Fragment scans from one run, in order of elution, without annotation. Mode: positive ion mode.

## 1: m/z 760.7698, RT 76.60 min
mz,intensity
760.767,100
184.073,5

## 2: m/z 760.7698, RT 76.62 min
mz,intensity
743.870,100
742.858,72
505.223,29
281.160,19
184.138,13
431.214,13
283.246,12
282.142,12
503.275,9
504.278,9
702.827,8
429.239,8

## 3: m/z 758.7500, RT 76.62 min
mz,intensity
758.752,100
184.073,3
299.062,2
281.051,1
359.028,1
415.036,1
355.070,1
149.045,1
221.084,1
429.091,1

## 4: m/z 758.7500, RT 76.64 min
mz,intensity
741.808,100
281.092,63
740.770,62
503.235,53
429.200,38
504.251,30
722.919,11
282.086,10
355.222,9
702.850,9
341.104,8
430.174,8
698.783,8

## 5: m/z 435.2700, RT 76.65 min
mz,intensity
98.984,100
179.027,18
210.949,15
138.000,13
162.000,6
435.274,6
123.117,5
377.214,5
394.846,4
197.038,3
208.952,3
97.102,3
95.085,3
121.101,3
193.169,3
417.317,3
323.107,3
123.080,2
212.948,2
149.004,2

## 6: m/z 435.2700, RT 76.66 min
mz,intensity
417.387,100
322.985,50
377.276,23
418.322,21
375.259,20
379.255,17
325.076,14
321.013,13
399.454,10
179.061,9
393.317,8
276.135,8
347.352,7
376.329,7
361.309,7
324.083,6
291.310,5
171.203,5
309.285,5
371.050,5
329.249,4
223.258,4
290.282,4
277.274,4
149.120,4
189.153,4
211.143,4
378.374,3

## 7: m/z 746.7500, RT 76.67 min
mz,intensity
746.752,100
184.073,1

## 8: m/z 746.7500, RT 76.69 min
mz,intensity
729.804,100
728.790,79
605.558,14

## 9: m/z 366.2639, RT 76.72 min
mz,intensity
349.316,100
348.318,94
309.106,76
306.295,49
340.216,28
331.402,21
265.175,13
303.302,12
320.330,12
292.129,9
350.284,8
324.218,8
337.355,8
279.182,8
321.313,7
325.245,6
123.098,6
308.191,6
305.320,5
330.392,5
322.246,5
152.119,5
278.274,5
307.076,5
332.977,4
160.168,4
261.171,4
209.201,4

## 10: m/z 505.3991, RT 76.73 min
mz,intensity
487.474,100
488.464,30
417.282,16
497.031,13
447.338,13
469.403,12
283.245,10
463.485,9
193.060,9
351.314,9
446.432,8
418.228,8
459.385,7
443.407,7
405.458,7
363.330,6
393.459,6
299.337,6
379.441,6
444.847,6
136.959,5
331.258,5
470.431,5
174.160,5
464.387,5
391.248,5
449.464,5
311.198,5

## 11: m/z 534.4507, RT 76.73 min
mz,intensity
415.854,100
257.896,87
102.128,71
453.052,57
353.214,53
218.889,53
367.830,53
122.072,52
376.464,51
431.962,49
98.904,43

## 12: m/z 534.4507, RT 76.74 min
mz,intensity
516.516,100
517.462,87
476.438,16
498.588,16
474.408,15
447.502,14
475.331,11
477.338,7
255.076,7
478.535,6
518.575,6
338.320,5
433.695,5
492.776,4
432.401,4
404.323,4
488.527,4
473.400,4
461.414,4
520.363,4
329.336,4
346.769,3
366.422,3
409.281,3
472.427,3
288.005,3
464.715,3
449.228,3

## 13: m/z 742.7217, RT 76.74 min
mz,intensity
742.720,100
97.101,1
109.101,1

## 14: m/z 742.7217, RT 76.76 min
mz,intensity
725.789,100
724.805,48
708.013,14
707.129,12
469.460,10
683.540,10
684.665,10
441.313,7

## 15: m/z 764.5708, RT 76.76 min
mz,intensity
97.101,100
111.116,90

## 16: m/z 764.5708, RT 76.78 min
mz,intensity
747.844,100
746.888,89
746.182,37
704.693,20
623.601,19
706.751,11
729.691,11

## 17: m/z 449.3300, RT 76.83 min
mz,intensity
431.436,100
290.236,97
291.253,92
141.164,72
432.516,48
289.202,35
309.305,34
389.439,21
407.476,17
413.419,11
414.485,11
421.375,9
133.063,9
371.452,9
149.106,9
291.875,7
308.307,6
385.378,5
383.410,5
279.230,5
305.193,5
441.504,5
405.476,5
250.820,4
294.366,4
122.122,4
109.075,4
284.019,4

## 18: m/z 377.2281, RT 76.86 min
mz,intensity
359.364,100
345.318,19
360.295,19
317.388,17
341.374,15
319.391,12
335.382,10
333.367,8
331.379,8
279.287,7
349.389,6
334.265,5
342.316,4
261.220,4
233.297,4
239.266,4
323.354,4
321.247,3
336.338,3
309.319,3
247.013,2
267.139,2
265.024,2
307.373,2
289.225,2
290.280,2
149.122,2
348.120,2

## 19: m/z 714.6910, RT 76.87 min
mz,intensity
714.689,100
95.086,1
97.101,1
183.116,1
169.101,1
109.101,1
111.117,1
123.117,1

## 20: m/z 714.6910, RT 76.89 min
mz,intensity
697.697,100
696.699,67
551.631,32
441.438,23
679.622,15
654.437,10
655.603,9
678.808,6
630.710,6
602.798,6
672.945,6
644.794,6
656.592,6
616.787,6
511.463,5
658.802,5
657.677,4
706.205,4
591.599,4
514.296,4

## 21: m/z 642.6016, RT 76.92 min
mz,intensity
642.596,100
95.086,1
97.101,1
109.102,1
169.101,1
111.117,1
255.232,1
159.117,1
123.870,1
530.080,1
123.078,1
95.009,1
391.039,1
150.138,1
334.371,1
310.085,1

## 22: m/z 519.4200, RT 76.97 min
mz,intensity
501.525,100
502.548,26
461.412,19
459.424,14
445.388,12
473.557,9
484.549,8
281.311,8
449.507,8
469.658,7
253.241,6
311.327,6
475.484,6
387.379,6
263.295,5
285.345,5
511.282,5
510.406,5
443.428,5
460.386,4
453.537,4
425.453,4
193.140,4
295.315,4
457.285,4
503.278,3
409.358,3
435.422,3

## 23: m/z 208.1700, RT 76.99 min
mz,intensity
208.169,100
190.159,1
166.123,1
166.086,1
148.112,1

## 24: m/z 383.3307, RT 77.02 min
mz,intensity
365.368,100
327.224,46
366.408,27
323.377,27
247.270,19
347.334,16
325.394,15
328.203,8
163.209,8
324.378,7
117.153,6
309.215,6
253.061,6
295.329,6
337.325,6
322.276,5
339.316,4
267.279,4
305.382,3
179.033,3
237.282,3
147.096,3
283.304,3
348.374,3
123.129,3
149.098,3
211.220,3
265.209,3

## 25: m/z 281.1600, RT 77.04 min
mz,intensity
207.178,100
263.289,61
206.228,58
205.098,27
151.043,16
264.252,12
221.216,11
239.275,9
149.086,9
235.298,8
149.935,7
207.914,6
223.277,5
123.119,5
179.127,4
253.125,4
193.196,4
111.153,3
182.204,3
181.141,3
166.166,2

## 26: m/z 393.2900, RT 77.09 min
mz,intensity
375.393,100
281.219,51
376.337,46
280.263,37
149.028,33
150.047,25
151.153,25
113.084,21
333.288,21
114.133,12
335.378,11
351.399,9
358.335,9
279.249,9
167.069,9
262.312,8
347.312,6
168.178,6
261.257,6
263.281,6
336.259,6
305.342,5
349.398,5
123.148,5
334.391,5
377.301,4
352.305,4
361.377,4

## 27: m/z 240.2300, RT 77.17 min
mz,intensity
180.189,100
222.250,79
181.175,40
223.161,38
198.032,26
182.095,18
152.136,14
123.067,11
194.218,10
165.163,9
141.146,9
136.170,8
183.198,7
166.103,6
196.240,6
212.231,6
195.141,6
204.190,5
164.136,4
140.148,3
126.125,3
205.199,3
112.103,3
151.120,3
154.203,2
177.177,2
138.140,2
83.016,2

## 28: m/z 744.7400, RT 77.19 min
mz,intensity
744.736,100
184.071,1

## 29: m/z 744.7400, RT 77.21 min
mz,intensity
726.698,100
727.844,92
709.742,11
603.551,10
674.874,10
700.818,9
562.710,8
686.759,8
728.884,8

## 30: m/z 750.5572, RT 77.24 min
mz,intensity
97.101,100
109.101,88
95.086,87
111.117,82
732.757,76
117.931,61
247.779,58
378.257,56
573.298,53
498.500,52
195.765,51
127.844,51
112.135,51
615.147,49
529.826,49

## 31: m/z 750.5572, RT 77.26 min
mz,intensity
732.782,100
733.766,46
731.956,19
690.696,13
390.362,11
692.630,11
364.344,9
689.709,8
714.723,7
624.693,7
694.839,7
705.955,7
361.318,6
479.516,6
663.667,6

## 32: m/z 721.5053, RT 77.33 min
mz,intensity
703.736,100
704.679,55
702.917,32
595.588,28
661.674,20
665.705,12
647.409,11
637.869,11
663.484,10
679.814,10
581.572,10
511.560,9
609.703,9
651.792,9
623.698,9
686.807,8
591.441,8
660.998,8
437.267,7
553.694,7
539.781,7
469.404,7
650.784,7
483.523,7
533.430,7
567.664,6
525.694,6
583.590,6

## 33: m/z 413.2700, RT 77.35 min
mz,intensity
395.298,100
301.233,52
353.328,44
396.354,33
269.187,19
255.287,19
355.280,18
354.330,14
129.132,12
339.222,10
325.274,9
273.153,9
371.254,7
227.199,7
377.359,7
370.383,6
283.222,6
302.173,6
397.239,6
367.347,6
309.269,5
311.273,5
326.370,5
123.122,5
295.256,5
185.223,4
299.345,4
356.318,4

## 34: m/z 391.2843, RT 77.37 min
mz,intensity
149.061,100
279.170,91
113.114,38
261.162,18
167.018,18
373.388,3

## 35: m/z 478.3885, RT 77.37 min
mz,intensity
419.852,100
167.994,47
360.839,34
322.920,30
468.760,18
393.442,16
409.801,15
301.996,15
190.173,14
161.837,14
183.097,13

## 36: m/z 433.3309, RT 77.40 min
mz,intensity
98.984,100
210.950,18
149.023,16
208.953,11
433.335,9
109.101,3

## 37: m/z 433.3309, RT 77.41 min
mz,intensity
275.128,100
289.108,89
320.981,76
141.125,68
323.003,55
127.104,52
415.355,51
85.097,29
416.336,28
293.242,27
307.249,19
149.018,18
99.091,10
318.966,9
373.410,8
375.284,8
209.093,7
211.075,6
345.221,4
322.072,4
287.193,4
389.236,4
391.447,3
243.211,3
155.160,3
323.956,3
405.417,2
374.352,2

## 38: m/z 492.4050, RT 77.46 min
mz,intensity
175.112,100
270.245,70
224.018,60
167.993,37
95.085,35
437.192,32
361.321,31
117.153,30
388.257,30
355.433,29
297.755,27
276.785,26
317.209,26
290.947,26
233.819,26
269.956,26
238.108,25

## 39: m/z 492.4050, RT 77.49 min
mz,intensity
474.434,100
475.375,69
447.412,30
432.414,25
434.476,18
433.493,17
456.468,13
435.355,13
457.431,11
483.972,9
448.518,8
483.129,7
349.309,7
405.329,7
476.314,7
430.503,6
404.356,6
265.232,5
309.310,5
451.355,5
360.903,5
175.007,4
261.300,4
374.288,4
125.103,4
387.383,4
436.362,4
431.450,4

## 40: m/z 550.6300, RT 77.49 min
mz,intensity
550.628,100
550.537,12
549.523,4
550.423,1
550.885,1
550.812,1
550.774,1

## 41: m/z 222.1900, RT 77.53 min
mz,intensity
204.178,100
180.230,61
205.139,49
162.007,27
163.195,23
166.149,18
177.123,8
187.131,6
176.053,5
186.214,4
207.106,4
166.859,3
165.209,3
195.241,3
189.130,3
101.115,2
116.119,2

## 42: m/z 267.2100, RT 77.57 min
mz,intensity
193.205,100
249.233,74
169.132,19
207.163,15
225.189,12
123.096,11
231.207,10
211.160,9
250.296,8
221.248,7
209.232,7
194.200,5
165.160,5
179.145,4
153.118,3
171.214,3
182.996,3
239.262,3
139.147,3
109.082,2
151.120,2
137.012,2

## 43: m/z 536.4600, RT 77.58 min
mz,intensity
299.062,100
281.051,71
415.037,60
149.045,48
476.870,39
417.857,21
359.028,15
344.976,14
167.055,12
223.063,12
221.084,12
503.107,11
341.018,10
477.872,6
320.920,6
239.095,6
326.964,4
358.845,4
434.857,4
302.908,3
476.753,3
322.915,3
418.861,3
451.862,3
147.066,3
433.855,3
355.072,3
123.116,3

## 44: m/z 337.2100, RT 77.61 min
mz,intensity
277.179,100
319.245,57
123.081,55
281.170,48
263.233,44
217.142,44
319.207,44
249.148,41
239.127,40
121.101,37
97.065,35
106.915,35
221.118,34
175.030,33
260.877,33
109.064,31
259.957,29
96.861,26

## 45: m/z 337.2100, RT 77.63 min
mz,intensity
319.258,100
277.179,60
320.308,26
295.263,25
291.308,12
279.226,12
301.267,11
249.258,8
237.280,8
179.198,7
280.272,5
293.273,5
165.103,5
193.196,4
221.188,4
281.169,3
238.286,3
225.139,3
163.141,3
243.284,3
181.202,3
278.175,2
155.117,2
257.221,2
217.222,2
250.237,2
321.208,2
121.143,2

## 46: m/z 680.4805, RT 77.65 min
mz,intensity
662.731,100
663.789,80
624.492,19
661.924,12
645.603,9
620.641,7
622.688,7
593.672,6
623.669,6
568.021,5
621.839,4
664.479,4
608.501,4
551.598,4
604.730,4
671.628,4
644.906,4
511.543,4
627.605,3
625.282,3
414.490,3
619.672,3
315.353,3
391.237,3
594.656,3
590.664,3
606.519,3
653.378,3

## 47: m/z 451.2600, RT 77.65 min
mz,intensity
123.118,100
97.101,81
109.102,73
159.117,61
95.085,57
181.025,57
106.916,55
433.268,54
314.184,45
123.081,45
437.300,42
151.085,39

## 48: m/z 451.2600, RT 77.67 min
mz,intensity
433.412,100
434.456,20
391.337,19
393.312,13
415.442,12
387.393,5
377.445,4
416.428,4
339.397,4
407.053,4
389.323,4
293.309,4
363.309,3
191.191,3
292.176,3
373.330,3
291.344,3
331.266,3
337.377,3
405.383,3
283.300,3
443.221,3
364.298,3
307.357,2
325.393,2
195.156,2
123.155,2
419.454,2

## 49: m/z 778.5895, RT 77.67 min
mz,intensity
95.086,100
97.101,87
123.117,58
109.101,53
111.117,49
133.086,40
579.548,37
322.185,34
493.949,34
152.129,33
618.109,32
373.142,31
186.814,31
318.959,29

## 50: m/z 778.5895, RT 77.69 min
mz,intensity
760.840,100
761.746,90
743.683,76
760.124,14
720.661,12
507.591,12
742.290,9
479.585,8
750.860,7
637.795,7
696.965,7
708.115,6
395.242,6
521.583,6
590.586,6

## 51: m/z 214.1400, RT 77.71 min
mz,intensity
197.147,100
196.186,46
139.171,18
157.998,18
154.083,12
157.064,9
172.145,8
114.120,7
123.158,6
197.966,5
137.132,5
99.134,5
155.138,4
171.078,4
179.161,3
116.147,2
178.208,2

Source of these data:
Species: Mus musculus; MERS coronavirus
MS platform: LTQ Orbitrap Velos
Study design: Lipidomics of lungs from hDPP4 transgenic mice infected with mouse-adapted icMERS-CoV at two doses, compared with mock-infected controls, sampled on days 2, 4 and 7. The study is part of a multi-omics compendium of host responses to viral infection.
Sample: strain: C57BL/6J-hDPP4; time: day 7; material: lung; method: lipidomics LC-MS/MS positive mode, LTQ Orbitrap Velos, HSS T3; treatment: icMERS-CoV MA1 infection, 5x10^4 pfu; dose: 5x10^4 pfu
Project: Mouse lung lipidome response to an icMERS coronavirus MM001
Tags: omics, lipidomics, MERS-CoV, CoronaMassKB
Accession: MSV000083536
